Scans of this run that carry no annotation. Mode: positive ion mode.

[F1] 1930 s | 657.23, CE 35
<mass>593.30 602.22 603.15 610.69 611.52 620.98 638.64 639.53 647.30 648.08</mass>
<ab>17 37 13 13 25 23 23 26 30 100</ab>

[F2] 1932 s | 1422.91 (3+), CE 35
<mass>1228.95 1326.01 1579.36 1587.42 1660.25 1660.87 1724.59 1805.62 1806.31 1843.02</mass>
<ab>25 48 48 12 100 20 14 45 19 17</ab>

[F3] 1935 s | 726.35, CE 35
<mass>283.29 301.14 446.30 464.27 580.32 610.80 611.51 707.35 708.48 709.54</mass>
<ab>11 100 5 17 3 5 30 3 16 7</ab>

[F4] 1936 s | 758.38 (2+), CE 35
<mass>537.29 555.26 565.50 626.30 719.49 737.34 890.56 961.60 1090.64 1276.72</mass>
<ab>30 29 51 30 26 72 99 100 35 33</ab>

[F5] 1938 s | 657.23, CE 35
<mass>204.07 274.10 291.91 366.21 602.64 611.03 638.50 639.32 647.25 648.00</mass>
<ab>53 12 11 100 9 17 12 23 13 36</ab>

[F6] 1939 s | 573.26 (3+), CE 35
<mass>299.13 327.07 408.17 537.28 557.53 615.04 650.43 687.62 696.60 778.14</mass>
<ab>14 6 2 6 10 8 2 4 100 9</ab>

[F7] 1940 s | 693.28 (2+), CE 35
<mass>301.40 577.42 578.21 660.42 674.51 675.44 726.41 889.41 960.44 1142.45</mass>
<ab>44 48 27 54 100 56 30 47 30 28</ab>

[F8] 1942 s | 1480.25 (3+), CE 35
<mass>1135.15 1135.83 1237.38 1286.32 1318.37 1383.24 1398.68 1399.40 1665.30 1746.30</mass>
<ab>23 38 28 100 14 62 17 35 12 31</ab>

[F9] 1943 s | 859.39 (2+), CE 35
<mass>299.12 696.53 778.13 813.48 928.52 1113.63 1181.51 1228.61 1310.55 1391.69</mass>
<ab>27 100 34 37 39 80 27 50 30 39</ab>

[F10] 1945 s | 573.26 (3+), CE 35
<mass>299.13 327.09 537.35 557.43 615.09 687.66 696.65 697.52 778.01 778.66</mass>
<ab>14 6 5 8 8 4 100 6 6 4</ab>

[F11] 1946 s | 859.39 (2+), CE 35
<mass>299.10 696.66 813.48 928.47 1113.58 1114.62 1181.48 1228.63 1310.57 1391.67</mass>
<ab>26 100 31 31 60 27 26 33 29 31</ab>

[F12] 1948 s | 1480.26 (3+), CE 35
<mass>1135.08 1135.85 1237.49 1286.27 1318.41 1383.31 1399.00 1399.72 1665.41 1746.22</mass>
<ab>20 52 32 100 20 64 30 20 11 37</ab>

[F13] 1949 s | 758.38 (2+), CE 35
<mass>537.40 555.24 565.45 626.39 719.34 737.46 890.51 951.46 961.60 1090.65</mass>
<ab>35 25 50 28 28 52 100 27 96 39</ab>

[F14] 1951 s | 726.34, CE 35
<mass>283.11 301.23 446.32 464.28 580.17 611.44 707.62 708.50 709.44 716.73</mass>
<ab>10 100 4 16 3 37 6 12 7 3</ab>

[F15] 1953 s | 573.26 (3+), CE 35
<mass>299.11 327.06 520.79 537.34 557.50 615.04 687.36 688.02 696.59 778.17</mass>
<ab>13 6 2 6 10 9 3 2 100 11</ab>

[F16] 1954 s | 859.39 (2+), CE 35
<mass>299.14 696.58 778.19 813.56 928.55 1113.58 1181.57 1228.66 1310.52 1391.69</mass>
<ab>30 100 33 42 34 71 27 37 29 30</ab>

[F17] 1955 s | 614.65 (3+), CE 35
<mass>325.30 352.97 486.32 529.48 557.36 561.46 596.30 597.28 604.69 605.56</mass>
<ab>54 25 27 23 63 24 100 46 34 49</ab>

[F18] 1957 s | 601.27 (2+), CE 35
<mass>214.15 242.00 301.17 313.13 591.37 726.37 889.46 901.32 960.50 961.61</mass>
<ab>34 48 53 26 63 39 64 46 100 26</ab>

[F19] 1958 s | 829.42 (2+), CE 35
<mass>513.33 627.42 783.60 808.51 810.57 811.53 812.54 820.83 1370.64 1371.75</mass>
<ab>54 42 44 39 60 100 65 64 65 48</ab>

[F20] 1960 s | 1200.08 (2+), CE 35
<mass>746.40 847.55 918.48 989.60 1090.57 1161.66 1182.11 1463.66 1481.59 1552.66</mass>
<ab>55 72 100 66 56 77 40 61 36 47</ab>

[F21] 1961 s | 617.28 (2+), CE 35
<mass>246.09 274.06 301.18 345.20 464.35 608.34 726.38 889.47 933.33 960.47</mass>
<ab>22 19 49 43 14 44 27 49 36 100</ab>

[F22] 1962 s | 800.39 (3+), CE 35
<mass>592.24 732.35 746.47 827.59 847.32 895.71 918.52 1009.74 1012.84 1062.56</mass>
<ab>45 64 100 41 78 77 38 50 49 56</ab>

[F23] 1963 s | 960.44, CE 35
<mass>301.21 464.37 468.25 497.11 611.36 615.38 632.21 660.21 726.43 942.57</mass>
<ab>100 27 16 29 47 17 18 34 14 21</ab>

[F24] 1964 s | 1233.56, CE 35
<mass>464.40 611.40 752.31 770.40 888.42 915.37 933.38 1214.80 1215.70 1216.52</mass>
<ab>6 10 7 12 6 10 20 7 32 100</ab>

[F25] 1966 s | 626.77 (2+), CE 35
<mass>265.09 293.06 301.20 464.27 527.19 726.37 789.29 889.47 952.35 960.39</mass>
<ab>15 17 36 16 16 33 14 54 43 100</ab>

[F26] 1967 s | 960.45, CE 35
<mass>301.20 464.25 468.26 497.15 611.34 615.38 632.19 660.19 726.47 942.47</mass>
<ab>100 26 14 29 48 17 19 31 15 20</ab>

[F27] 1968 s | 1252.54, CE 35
<mass>464.32 611.34 624.16 789.22 889.45 907.46 934.26 952.37 1142.65 1234.58</mass>
<ab>25 42 24 86 29 35 32 100 24 43</ab>

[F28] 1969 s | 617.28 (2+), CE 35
<mass>246.21 274.07 301.21 345.20 464.17 608.33 726.38 889.43 933.32 960.43</mass>
<ab>21 14 40 42 15 44 25 54 34 100</ab>

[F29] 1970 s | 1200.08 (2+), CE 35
<mass>746.51 847.53 918.57 989.59 1090.71 1161.68 1463.56 1481.72 1552.64 1653.71</mass>
<ab>46 61 100 58 51 60 59 37 38 35</ab>

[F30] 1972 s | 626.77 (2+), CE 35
<mass>265.07 293.02 301.15 464.36 527.25 726.32 789.22 889.46 952.27 960.45</mass>
<ab>17 17 31 15 13 33 13 49 38 100</ab>

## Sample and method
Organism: Homo sapiens
Instrument: Thermo LTQ XL
Preparation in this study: Sweat pooled, frozen, lyophilized; SDS-PAGE in 2 gels (175 ug peptides or 2 ug protein), slices excised, in-gel digested, reversed-phase nanoLC-MS/MS (Easy-Spray PepMap) on LTQ XL.
Study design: In-gel proteomic characterization of pooled exercise-induced sweat to deepen coverage of the sweat protein content. Pooled sweat was separated on two SDS-PAGE gels with different loading (peptide-based vs protein-based), and gel slices were analysed.
Run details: method: gel loaded with 2ug_Protein; treatment: exercise on treadmill; fraction: gel slice E; material: sweat
Data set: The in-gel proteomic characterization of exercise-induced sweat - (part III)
